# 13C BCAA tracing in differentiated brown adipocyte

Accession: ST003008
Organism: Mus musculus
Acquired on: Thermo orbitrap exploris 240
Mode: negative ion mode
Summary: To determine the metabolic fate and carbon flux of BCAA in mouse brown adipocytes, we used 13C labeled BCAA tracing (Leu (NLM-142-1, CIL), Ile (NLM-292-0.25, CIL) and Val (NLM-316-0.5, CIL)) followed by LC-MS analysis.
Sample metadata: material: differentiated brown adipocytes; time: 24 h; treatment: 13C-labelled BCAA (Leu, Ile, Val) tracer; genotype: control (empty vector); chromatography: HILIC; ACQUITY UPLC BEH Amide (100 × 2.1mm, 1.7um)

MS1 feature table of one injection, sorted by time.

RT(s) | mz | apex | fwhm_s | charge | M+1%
378 | 187.098 | 1.2e5 | 5 | - | -
379 | 281.978 | 1.1e6 | 4 | - | -
379 | 190.016 | 1.1e6 | 4 | 1 | 5
379 | 254.988 | 9.1e5 | 3 | - | -
379 | 361.104 | 8.6e5 | 4 | 1 | 14
379 | 286.060 | 7.9e5 | 4 | 1 | 10
379 | 124.007 | 6.8e5 | 4 | - | -
379 | 385.989 | 6.4e5 | 3 | - | -
379 | 120.029 | 5.1e5 | 22 | 1 | 8
379 | 188.002 | 3.9e5 | 4 | - | -
379 | 295.024 | 3.9e5 | 3 | - | -
379 | 321.017 | 3.7e5 | 4 | - | -
379 | 88.040 | 3.6e5 | 3 | - | -
379 | 279.007 | 3.0e5 | 4 | - | -
379 | 194.964 | 2.8e5 | 3 | - | -
379 | 452.019 | 2.7e5 | 4 | - | -
379 | 179.056 | 2.2e5 | 8 | - | -
379 | 148.005 | 2.1e5 | 5 | - | -
379 | 207.938 | 1.6e5 | 3 | - | -
379 | 425.982 | 1.3e5 | 3 | - | -
379 | 205.989 | 1.3e5 | 5 | - | -
379 | 208.985 | 1.2e5 | 4 | - | -
379 | 165.053 | 1.2e5 | 16 | - | -
379 | 165.971 | 1.1e5 | 4 | - | -
379 | 336.991 | 9.8e4 | 4 | - | -
379 | 292.104 | 9.6e4 | 3 | - | -
379 | 79.957 | 8.4e4 | 4 | - | -
379 | 109.010 | 8.3e4 | 3 | - | -
380 | 119.976 | 1.1e6 | 4 | - | -
380 | 518.102 | 1.0e6 | 4 | 1 | 35
380 | 122.976 | 4.0e5 | 4 | - | -
380 | 153.982 | 3.3e5 | 4 | - | -
380 | 137.987 | 2.4e5 | 4 | - | -
380 | 410.008 | 2.2e5 | 3 | - | -
380 | 324.025 | 2.0e5 | 4 | - | -
380 | 154.062 | 1.8e5 | 4 | - | -
380 | 293.176 | 1.7e5 | 7 | 1 | 21
380 | 117.019 | 1.6e5 | 22 | - | -
380 | 282.977 | 1.4e5 | 4 | - | -
380 | 330.040 | 1.4e5 | 4 | - | -
380 | 292.084 | 1.3e5 | 4 | - | -
380 | 165.019 | 1.3e5 | 7 | - | -
380 | 283.974 | 1.1e5 | 4 | - | -
380 | 208.964 | 9.8e4 | 4 | - | -
380 | 540.084 | 8.2e4 | 3 | - | -
380 | 215.104 | 7.4e4 | 3 | - | -
381 | 374.094 | 9.5e5 | 3 | 1 | 12
381 | 130.051 | 3.5e5 | 3 | - | -
381 | 272.019 | 2.5e5 | 6 | - | -
381 | 253.039 | 2.0e5 | 3 | - | -
381 | 133.014 | 1.7e5 | 6 | - | -
381 | 230.008 | 1.4e5 | 6 | - | -
381 | 311.099 | 1.4e5 | 3 | - | -
381 | 361.009 | 1.1e5 | 4 | - | -
381 | 312.011 | 1.0e5 | 3 | - | -
381 | 190.037 | 1.0e5 | 7 | - | -
381 | 371.119 | 1.0e5 | 4 | - | -
381 | 183.064 | 9.0e4 | 7 | - | -
381 | 138.042 | 8.2e4 | 8 | - | -
381 | 181.048 | 8.0e4 | 7 | - | -
381 | 398.123 | 7.8e4 | 5 | - | -
382 | 118.051 | 8.1e5 | 5 | - | -
382 | 172.958 | 5.9e5 | 2 | - | -
382 | 305.045 | 5.8e5 | 7 | 1 | 18
382 | 315.081 | 3.0e5 | 3 | 1 | 14
382 | 123.902 | 1.9e5 | 7 | - | -
382 | 235.954 | 1.9e5 | 3 | - | -
382 | 213.017 | 1.6e5 | 3 | - | -
382 | 288.062 | 1.4e5 | 3 | - | -
382 | 179.038 | 1.3e5 | 17 | - | -
382 | 114.936 | 1.2e5 | 6 | - | -
382 | 112.015 | 1.1e5 | 7 | - | -
382 | 278.001 | 1.1e5 | 2 | - | -
382 | 197.043 | 1.1e5 | 4 | - | -
382 | 246.059 | 9.4e4 | 3 | - | -
382 | 125.900 | 9.1e4 | 5 | - | -
382 | 240.036 | 8.5e4 | 4 | - | -
383 | 146.966 | 1.2e6 | 4 | - | -
383 | 185.020 | 1.0e6 | 2 | - | -
383 | 194.906 | 3.9e5 | 3 | - | -
383 | 115.004 | 3.0e5 | 2 | - | -
383 | 327.046 | 2.1e5 | 3 | - | -
383 | 116.929 | 1.8e5 | 4 | - | -
383 | 114.020 | 1.5e5 | 2 | - | -
383 | 203.029 | 1.3e5 | 3 | - | -
383 | 409.049 | 1.3e5 | 3 | - | -
383 | 127.001 | 8.4e5 | 3 | - | -
383 | 181.009 | 6.7e5 | 3 | - | -
383 | 204.971 | 2.2e5 | 3 | - | -
383 | 101.981 | 1.3e5 | 3 | - | -
384 | 134.047 | 7.2e5 | 6 | - | -
384 | 173.018 | 2.3e5 | 3 | - | -
385 | 416.052 | 1.1e6 | 4 | - | -
385 | 498.056 | 9.2e5 | 5 | - | -
385 | 179.038 | 8.5e5 | 7 | - | -
385 | 762.961 | 7.4e5 | 7 | - | -
385 | 252.047 | 7.1e5 | 4 | - | -
385 | 119.017 | 6.9e5 | 3 | - | -
385 | 143.991 | 5.9e5 | 8 | - | -
385 | 141.009 | 4.2e5 | 6 | - | -
385 | 234.047 | 3.2e5 | 3 | - | -
385 | 239.077 | 3.0e5 | 7 | - | -
385 | 398.053 | 2.9e5 | 3 | - | -
385 | 320.997 | 2.7e5 | 7 | - | -
386 | 124.002 | 9.2e5 | 7 | - | -
386 | 696.990 | 5.9e5 | 6 | - | -
386 | 803.963 | 5.8e5 | 5 | - | -
386 | 580.059 | 5.4e5 | 4 | - | -
386 | 710.481 | 4.9e5 | 4 | - | -
386 | 628.477 | 3.9e5 | 6 | - | -
386 | 673.028 | 3.1e5 | 3 | - | -
386 | 658.976 | 2.3e5 | 7 | - | -
386 | 155.033 | 1.6e5 | 6 | - | -
386 | 201.071 | 1.4e5 | 8 | - | -
387 | 891.025 | 1.2e6 | 3 | - | -
387 | 832.984 | 1.2e6 | 3 | - | -
387 | 668.977 | 1.2e6 | 5 | 2 | 53
387 | 657.498 | 1.2e6 | 4 | 2 | 102
387 | 739.502 | 1.1e6 | 3 | 2 | 117
387 | 756.040 | 1.0e6 | 3 | - | -
387 | 873.985 | 8.3e5 | 3 | 2 | 56
387 | 619.020 | 8.0e5 | 3 | - | -
387 | 553.012 | 8.0e5 | 5 | - | -
387 | 797.544 | 7.7e5 | 3 | - | -
387 | 698.500 | 7.7e5 | 4 | 2 | 44
387 | 850.525 | 7.7e5 | 3 | - | -
387 | 727.521 | 7.3e5 | 3 | 2 | 64
387 | 844.964 | 6.4e5 | 6 | 2 | 54
387 | 79.450 | 5.8e5 | 3 | - | -
387 | 203.087 | 5.8e5 | 5 | - | -
387 | 778.992 | 5.0e5 | 5 | - | -
387 | 885.965 | 4.6e5 | 4 | - | -
387 | 635.015 | 4.5e5 | 5 | - | -
387 | 76.256 | 4.3e5 | 5 | - | -
387 | 73.000 | 3.3e5 | 3 | - | -
387 | 253.031 | 3.2e5 | 5 | - | -
387 | 413.002 | 2.9e5 | 6 | - | -
387 | 403.000 | 2.6e5 | 5 | - | -
387 | 117.258 | 2.5e5 | 3 | - | -
387 | 552.024 | 2.4e5 | 7 | - | -
387 | 860.996 | 2.3e5 | 5 | - | -
387 | 763.463 | 2.3e5 | 6 | - | -
387 | 587.476 | 2.2e5 | 6 | - | -
387 | 127.997 | 2.2e5 | 5 | - | -
387 | 116.973 | 2.0e5 | 7 | - | -
387 | 546.474 | 1.9e5 | 6 | - | -
387 | 280.979 | 1.6e5 | 6 | - | -
388 | 627.976 | 1.1e6 | 6 | - | -
388 | 604.015 | 1.0e6 | 3 | 2 | 49
388 | 203.074 | 9.5e5 | 5 | - | -
388 | 575.495 | 8.7e5 | 4 | - | -
388 | 780.503 | 7.9e5 | 3 | - | -
388 | 594.990 | 7.7e5 | 4 | 2 | 44
388 | 553.988 | 6.9e5 | 5 | - | -
388 | 171.027 | 6.6e5 | 7 | - | -
388 | 545.973 | 6.3e5 | 6 | - | -
388 | 792.484 | 5.8e5 | 3 | - | -
388 | 701.023 | 5.5e5 | 3 | - | -
388 | 635.991 | 5.1e5 | 4 | - | -
388 | 821.504 | 4.3e5 | 4 | 2 | 152
388 | 676.993 | 4.3e5 | 3 | - | -
388 | 833.485 | 4.2e5 | 4 | - | -
388 | 715.540 | 4.0e5 | 3 | - | -
388 | 331.000 | 3.4e5 | 6 | - | -
388 | 804.465 | 2.7e5 | 5 | - | -
388 | 335.034 | 2.4e5 | 5 | - | -
388 | 82.003 | 2.2e5 | 4 | - | -
388 | 856.945 | 2.1e5 | 5 | - | -
388 | 822.982 | 2.0e5 | 5 | - | -
388 | 642.981 | 1.8e5 | 4 | - | -
388 | 560.978 | 1.7e5 | 6 | - | -
389 | 692.073 | 1.0e6 | 3 | - | -
389 | 586.974 | 8.9e5 | 6 | - | -
389 | 614.986 | 8.0e5 | 7 | - | -
389 | 532.983 | 5.6e5 | 10 | - | -
389 | 647.972 | 4.6e5 | 6 | - | -
389 | 512.987 | 4.2e5 | 6 | - | -
389 | 534.494 | 4.1e5 | 5 | - | -
389 | 721.960 | 4.0e5 | 6 | - | -
389 | 386.042 | 3.9e5 | 3 | - | -
389 | 606.971 | 3.6e5 | 6 | - | -
389 | 729.976 | 3.5e5 | 4 | - | -
389 | 688.974 | 3.1e5 | 6 | 2 | 51
389 | 565.969 | 2.8e5 | 7 | - | -
389 | 277.054 | 2.0e5 | 3 | - | -
389 | 122.022 | 7.3e5 | 8 | - | -
389 | 680.958 | 6.0e5 | 8 | - | -
389 | 598.955 | 5.1e5 | 7 | - | -
389 | 304.039 | 4.6e5 | 3 | - | -
389 | 504.971 | 4.1e5 | 8 | - | -
389 | 468.045 | 3.4e5 | 3 | - | -
389 | 639.956 | 2.7e5 | 8 | - | -
390 | 165.040 | 9.2e5 | 3 | - | -
390 | 134.047 | 7.2e5 | 3 | - | -
390 | 450.980 | 5.4e5 | 12 | - | -
390 | 368.976 | 4.8e5 | 12 | 1 | 7
390 | 222.036 | 4.2e5 | 4 | - | -
390 | 119.035 | 4.0e5 | 10 | - | -
390 | 516.952 | 3.7e5 | 7 | - | -
390 | 72.009 | 2.8e5 | 3 | - | -
390 | 142.996 | 2.5e5 | 12 | - | -
390 | 150.042 | 1.8e5 | 3 | - | -
390 | 154.947 | 1.7e5 | 3 | - | -
390 | 638.948 | 1.1e5 | 7 | - | -
390 | 140.033 | 1.1e5 | 4 | - | -
390 | 536.948 | 1.0e5 | 3 | - | -
390 | 663.918 | 1.0e5 | 3 | - | -
390 | 495.946 | 9.3e4 | 6 | - | -
390 | 504.479 | 7.6e4 | 3 | - | -
391 | 281.108 | 7.7e5 | 7 | 1 | 12
391 | 434.948 | 2.6e5 | 9 | 1 | 9
391 | 158.043 | 2.4e5 | 6 | - | -
391 | 202.033 | 1.6e5 | 6 | - | -
391 | 100.986 | 1.1e5 | 7 | - | -
391 | 556.944 | 9.1e4 | 9 | - | -
391 | 487.931 | 8.9e4 | 4 | - | -
392 | 204.971 | 3.3e5 | 8 | - | -
392 | 286.974 | 3.2e5 | 12 | - | -
392 | 521.102 | 1.3e5 | 3 | - | -
392 | 475.950 | 9.4e4 | 5 | - | -
392 | 540.913 | 8.6e4 | 6 | - | -
393 | 165.019 | 5.7e5 | 4 | 1 | 8
393 | 352.945 | 1.6e5 | 11 | 1 | 14
393 | 159.030 | 8.6e4 | 12 | - | -
394 | 156.991 | 2.5e5 | 25 | - | -
394 | 270.943 | 9.0e4 | 10 | - | -
395 | 114.056 | 8.3e4 | 64 | - | -
395 | 74.025 | 1.1e6 | 3 | - | -
395 | 112.986 | 7.4e5 | 6 | - | -
395 | 265.083 | 3.0e5 | 5 | 1 | 12
395 | 193.035 | 1.9e5 | 8 | - | -
397 | 94.981 | 3.6e5 | 4 | - | -
397 | 120.029 | 2.5e5 | 10 | 1 | 7
397 | 309.040 | 2.3e5 | 4 | 1 | 18
397 | 116.929 | 2.2e5 | 8 | - | -
397 | 247.990 | 1.8e5 | 3 | - | -
397 | 521.102 | 1.6e5 | 4 | 1 | 39
397 | 150.042 | 1.4e5 | 5 | - | -
397 | 159.002 | 1.4e5 | 4 | - | -
397 | 296.099 | 1.2e5 | 6 | - | -
397 | 398.178 | 1.1e5 | 6 | - | -
397 | 260.047 | 1.0e5 | 5 | - | -
397 | 114.017 | 9.8e4 | 3 | - | -
397 | 238.031 | 8.1e4 | 3 | - | -
397 | 215.065 | 7.4e4 | 4 | - | -
398 | 172.958 | 1.1e6 | 5 | - | -
398 | 292.016 | 3.3e5 | 6 | - | -
398 | 123.902 | 1.9e5 | 7 | - | -
398 | 154.947 | 1.8e5 | 5 | - | -
398 | 196.994 | 1.5e5 | 7 | - | -
398 | 232.979 | 1.3e5 | 6 | - | -
398 | 114.936 | 1.2e5 | 6 | - | -
398 | 173.957 | 1.2e5 | 5 | - | -
398 | 112.015 | 1.1e5 | 6 | - | -
398 | 207.064 | 9.1e4 | 5 | - | -
398 | 163.025 | 8.6e4 | 6 | - | -
398 | 232.925 | 8.4e4 | 6 | - | -
398 | 246.059 | 8.3e4 | 7 | - | -
398 | 125.900 | 7.7e4 | 7 | - | -
398 | 111.031 | 7.5e4 | 5 | - | -
398 | 208.935 | 7.4e4 | 6 | - | -
399 | 358.135 | 9.2e4 | 5 | - | -
399 | 313.931 | 8.1e4 | 17 | - | -
399 | 194.906 | 5.1e5 | 18 | - | -
399 | 302.073 | 3.8e5 | 4 | - | -
399 | 239.077 | 2.5e5 | 7 | - | -
399 | 235.954 | 2.3e5 | 17 | - | -
399 | 395.178 | 1.3e5 | 5 | - | -
399 | 181.048 | 9.1e4 | 18 | - | -
399 | 195.906 | 7.7e4 | 19 | - | -
400 | 315.081 | 1.5e5 | 12 | - | -
400 | 131.046 | 1.4e5 | 4 | - | -
400 | 170.043 | 8.2e4 | 3 | - | -
401 | 404.104 | 1.1e6 | 3 | 1 | 12
401 | 102.028 | 1.0e6 | 4 | 1 | 5
401 | 401.130 | 6.6e5 | 3 | 1 | 20
401 | 341.108 | 6.0e5 | 3 | 1 | 10
401 | 103.031 | 2.9e5 | 3 | - | -
401 | 229.992 | 2.1e5 | 4 | - | -
401 | 245.047 | 1.8e5 | 4 | - | -
401 | 460.167 | 1.6e5 | 3 | - | -
401 | 483.133 | 1.5e5 | 3 | - | -
401 | 344.975 | 1.4e5 | 5 | - | -
401 | 370.994 | 1.3e5 | 5 | - | -
401 | 332.992 | 1.3e5 | 3 | - | -
401 | 227.937 | 1.2e5 | 4 | - | -
401 | 167.999 | 8.5e4 | 4 | - | -
401 | 266.999 | 8.4e4 | 4 | - | -
401 | 377.085 | 7.6e4 | 3 | - | -
402 | 248.999 | 6.8e5 | 5 | 1 | 15
402 | 115.040 | 5.6e5 | 3 | - | -
402 | 148.024 | 3.5e5 | 3 | - | -
402 | 335.000 | 2.7e5 | 3 | - | -
402 | 331.003 | 2.4e5 | 5 | 1 | 19
402 | 356.981 | 2.2e5 | 3 | 1 | 31
402 | 288.992 | 2.0e5 | 5 | 1 | 18
402 | 313.018 | 1.8e5 | 3 | - | -
402 | 71.050 | 1.7e5 | 3 | - | -
402 | 413.005 | 1.4e5 | 5 | 1 | 17
402 | 116.043 | 1.1e5 | 3 | - | -
402 | 438.984 | 9.3e4 | 3 | - | -
403 | 335.067 | 1.2e5 | 4 | - | -
403 | 143.035 | 1.0e5 | 3 | - | -
404 | 161.046 | 9.9e5 | 5 | 1 | 21
404 | 166.062 | 1.8e5 | 5 | - | -
404 | 164.056 | 1.7e5 | 5 | - | -
404 | 228.064 | 1.4e5 | 3 | - | -
404 | 203.056 | 1.1e5 | 3 | - | -
404 | 272.883 | 8.1e4 | 18 | - | -
404 | 164.039 | 3.5e5 | 4 | - | -
404 | 262.955 | 9.0e4 | 18 | - | -
405 | 146.966 | 1.1e6 | 7 | - | -
407 | 308.099 | 1.7e5 | 4 | 1 | 21
407 | 241.093 | 1.2e5 | 4 | - | -
407 | 189.088 | 1.2e5 | 3 | - | -
408 | 227.065 | 9.3e5 | 4 | 1 | 12
408 | 230.039 | 8.2e5 | 4 | 1 | 10
408 | 188.056 | 5.0e5 | 3 | 1 | 14
408 | 313.113 | 4.2e5 | 3 | 1 | 22
408 | 249.047 | 2.9e5 | 5 | 1 | 14
408 | 190.063 | 2.8e5 | 3 | - | -
408 | 309.068 | 2.5e5 | 5 | 1 | 18
408 | 167.044 | 2.5e5 | 4 | 1 | 12
408 | 161.009 | 2.0e5 | 4 | - | -
408 | 319.027 | 1.7e5 | 4 | - | -
408 | 286.102 | 1.5e5 | 4 | - | -
408 | 331.050 | 1.4e5 | 5 | - | -
408 | 391.071 | 1.2e5 | 5 | - | -
408 | 289.040 | 1.1e5 | 5 | - | -
408 | 127.051 | 1.0e5 | 4 | - | -
408 | 395.116 | 9.6e4 | 3 | - | -
408 | 413.053 | 9.5e4 | 4 | - | -
408 | 371.042 | 8.4e4 | 4 | - | -
408 | 74.025 | 6.1e5 | 24 | - | -
408 | 104.035 | 2.6e5 | 3 | - | -
408 | 218.150 | 2.3e5 | 3 | - | -
408 | 215.140 | 1.7e5 | 3 | - | -
409 | 197.007 | 1.5e5 | 3 | - | -
409 | 99.009 | 8.4e4 | 7 | - | -
409 | 142.999 | 8.0e4 | 4 | - | -
410 | 272.087 | 1.7e5 | 3 | - | -
411 | 155.002 | 6.9e5 | 15 | - | -
411 | 189.013 | 6.4e5 | 4 | - | -
411 | 186.038 | 3.5e5 | 4 | 1 | 6
411 | 278.001 | 2.4e5 | 4 | - | -
411 | 231.060 | 2.3e5 | 3 | - | -
411 | 245.076 | 1.3e5 | 3 | - | -
412 | 102.028 | 3.9e5 | 2 | - | -
412 | 218.067 | 3.0e5 | 3 | - | -
412 | 131.046 | 1.5e5 | 4 | - | -
412 | 277.054 | 8.3e4 | 4 | - | -
413 | 182.997 | 2.3e5 | 4 | - | -
413 | 145.051 | 2.2e5 | 4 | - | -
413 | 101.022 | 1.7e5 | 4 | - | -
413 | 217.033 | 7.5e4 | 5 | - | -
414 | 269.002 | 4.9e5 | 3 | 1 | 30
414 | 205.009 | 3.0e5 | 6 | 1 | 20
414 | 139.038 | 2.7e5 | 6 | - | -
414 | 204.034 | 2.4e5 | 3 | - | -
414 | 101.027 | 2.0e5 | 4 | - | -
414 | 244.940 | 1.6e5 | 4 | - | -
414 | 138.062 | 1.3e5 | 3 | - | -
414 | 101.026 | 1.3e5 | 4 | - | -
414 | 91.040 | 1.2e5 | 5 | - | -
414 | 349.025 | 1.1e5 | 3 | - | -
414 | 284.976 | 1.1e5 | 3 | 1 | 27
414 | 312.992 | 1.1e5 | 3 | - | -
414 | 219.004 | 1.1e5 | 3 | - | -
414 | 146.994 | 1.0e5 | 4 | - | -
414 | 119.026 | 1.0e5 | 3 | - | -
414 | 331.072 | 1.0e5 | 4 | - | -
414 | 443.140 | 9.3e4 | 4 | - | -
414 | 285.033 | 9.0e4 | 3 | - | -
414 | 351.005 | 8.8e4 | 3 | - | -
414 | 247.020 | 7.7e4 | 3 | - | -
414 | 97.027 | 7.4e4 | 3 | - | -
415 | 295.043 | 3.3e5 | 4 | 1 | 9
415 | 214.049 | 2.6e5 | 3 | - | -
415 | 245.002 | 1.6e5 | 6 | 1 | 22
415 | 287.013 | 1.2e5 | 6 | 1 | 21
415 | 317.025 | 1.1e5 | 4 | - | -
415 | 142.012 | 9.7e4 | 7 | - | -
417 | 120.029 | 1.6e5 | 5 | 1 | 10
417 | 131.035 | 1.1e5 | 3 | - | -
418 | 73.030 | 6.7e5 | 7 | 1 | 9
418 | 221.004 | 1.3e5 | 4 | - | -
418 | 99.009 | 1.3e5 | 4 | - | -
418 | 143.991 | 1.0e5 | 9 | - | -
419 | 188.056 | 1.1e6 | 2 | 1 | 22
419 | 324.051 | 1.1e5 | 3 | - | -
419 | 203.028 | 9.6e4 | 6 | - | -
419 | 200.054 | 8.2e4 | 8 | - | -
420 | 330.077 | 7.0e5 | 3 | - | -
420 | 112.986 | 6.7e5 | 3 | - | -
420 | 242.080 | 5.0e5 | 3 | - | -
420 | 154.062 | 3.6e5 | 6 | - | -
420 | 253.010 | 3.1e5 | 3 | - | -
420 | 398.119 | 2.2e5 | 3 | - | -
420 | 480.123 | 1.1e5 | 3 | - | -
420 | 171.006 | 1.1e5 | 3 | - | -
